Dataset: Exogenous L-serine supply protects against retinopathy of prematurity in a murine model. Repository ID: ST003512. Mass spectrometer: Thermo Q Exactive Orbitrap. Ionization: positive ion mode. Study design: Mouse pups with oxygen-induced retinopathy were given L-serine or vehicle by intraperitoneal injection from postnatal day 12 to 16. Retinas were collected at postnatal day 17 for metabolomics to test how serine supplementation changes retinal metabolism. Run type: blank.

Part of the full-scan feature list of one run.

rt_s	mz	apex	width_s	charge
310	276.983	8.0e3	26	-
310	356.290	6.7e3	23	-
310	242.972	6.3e3	21	-
310	81.018	6.2e3	12	-
310	181.122	6.0e3	18	-
311	144.950	3.5e4	24	-
311	146.948	1.6e4	39	-
311	208.127	1.0e4	250	-
311	227.088	7.5e3	29	-
311	84.437	6.8e3	5	-
313	212.164	6.6e3	21	-
315	307.027	4.5e4	125	-
315	323.000	1.6e4	127	-
315	200.058	9.7e3	116	-
315	163.123	7.4e3	19	-
315	169.133	6.9e3	27	-
315	98.097	6.4e3	24	-
318	332.952	8.5e3	120	-
318	78.338	6.9e3	25	-
318	244.092	6.9e3	49	-
318	304.247	6.9e3	12	-
318	213.073	6.7e3	23	-
318	127.123	6.0e3	18	-
320	235.118	1.4e4	20	-
320	342.974	6.3e3	26	-
321	180.101	6.0e3	11	-
322	225.041	9.2e3	389	-
322	252.125	7.7e3	44	-
322	213.159	6.6e3	27	-
322	142.050	6.3e3	11	-
322	189.036	6.1e3	18	-
322	364.195	5.8e3	8	-
324	145.013	3.7e4	18	-
324	140.143	2.1e4	19	-
324	152.070	1.0e4	110	-
324	292.074	9.6e3	165	-
324	125.096	9.1e3	43	-
324	200.008	7.9e3	20	-
325	105.954	5.4e4	31	-
325	204.014	1.2e4	33	-
325	358.206	6.9e3	11	-
326	249.024	2.8e4	132	-
326	267.034	2.8e4	208	-
326	222.024	1.8e4	62	-
326	353.935	1.4e4	96	-
326	282.190	1.3e4	22	-
326	292.120	1.1e4	145	-
326	299.257	1.1e4	33	-
326	314.880	1.1e4	16	-
326	391.283	1.1e4	176	-
326	135.117	8.6e3	278	-
326	210.898	7.4e3	59	-
326	209.153	7.2e3	110	-
326	224.947	7.2e3	9	-
326	214.252	7.0e3	64	-
326	355.933	6.8e3	8	-
326	187.144	6.1e3	11	-
326	293.067	6.1e3	59	-
326	167.025	6.0e3	13	-
328	303.916	1.5e4	17	-
328	312.881	1.1e4	22	-
328	489.836	1.0e4	12	-
328	150.026	8.2e3	79	-
328	159.047	7.8e3	58	-
328	229.118	6.3e3	12	-
328	293.895	6.3e3	9	-
328	246.061	6.1e3	30	-
328	137.046	5.9e3	49	-
328	132.077	5.8e3	19	-
329	306.911	5.4e4	20	-
329	127.056	4.0e4	26	-
329	107.967	3.9e4	16	-
329	245.058	9.9e3	28	-
331	145.014	2.8e4	15	-
331	487.838	2.7e4	12	-
331	365.846	2.1e4	13	-
331	224.949	1.7e4	12	-
331	307.918	1.4e4	13	-
331	184.002	8.3e3	11	-
331	314.180	6.5e3	31	-
331	113.035	6.2e3	15	-
331	212.164	6.0e3	24	-
332	227.943	4.7e4	15	-
332	406.873	2.9e4	15	-
332	485.840	2.9e4	12	-
332	408.871	2.6e4	15	-
332	184.921	2.3e4	17	-
332	123.941	2.2e4	15	-
332	259.981	1.7e4	12	-
332	179.977	1.5e4	31	-
332	273.060	1.3e4	89	-
332	139.915	1.2e4	15	-
332	122.009	1.2e4	8	-
332	208.918	9.5e3	12	-
332	156.961	8.6e3	340	-
332	410.868	7.2e3	12	-
332	226.946	6.8e3	8	-
332	138.004	6.5e3	11	-
333	170.117	3.8e4	30	-
333	119.994	3.0e4	13	-
